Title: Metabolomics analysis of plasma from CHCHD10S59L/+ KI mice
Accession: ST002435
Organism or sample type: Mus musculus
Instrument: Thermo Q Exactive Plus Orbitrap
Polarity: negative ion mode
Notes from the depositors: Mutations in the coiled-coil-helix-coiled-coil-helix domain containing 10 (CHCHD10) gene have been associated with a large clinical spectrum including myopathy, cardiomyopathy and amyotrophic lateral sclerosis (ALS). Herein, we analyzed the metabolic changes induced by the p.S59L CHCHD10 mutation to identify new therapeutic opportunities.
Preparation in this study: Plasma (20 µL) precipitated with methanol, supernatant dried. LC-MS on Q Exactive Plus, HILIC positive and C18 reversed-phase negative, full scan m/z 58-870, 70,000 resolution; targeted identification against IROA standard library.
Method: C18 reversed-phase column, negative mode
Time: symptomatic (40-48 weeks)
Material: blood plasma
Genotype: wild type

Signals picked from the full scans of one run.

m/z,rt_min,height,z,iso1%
224.129,16.38,8.7e5,1,15
535.386,16.38,7.6e5,1,40
110.975,16.38,6.4e5,-,-
293.180,16.38,6.4e5,1,19
326.188,16.38,4.7e5,-,-
133.922,16.38,4.3e5,-,-
97.930,16.38,3.9e5,-,-
61.987,16.38,3.8e5,-,-
500.297,16.38,3.5e5,1,40
353.201,16.38,3.5e5,-,-
425.258,16.38,3.4e5,1,27
157.011,16.38,3.1e5,-,-
383.190,16.38,3.0e5,1,24
697.470,16.38,2.9e5,1,40
134.894,16.38,2.3e5,-,-
393.172,16.38,2.3e5,-,-
207.967,16.38,2.2e5,-,-
667.459,16.38,2.0e5,-,-
397.227,16.38,2.0e5,-,-
528.276,16.38,2.0e5,-,-
128.949,16.39,1.2e6,-,-
100.932,16.39,5.9e5,-,-
145.923,16.39,4.7e5,-,-
673.506,16.45,2.0e5,1,41
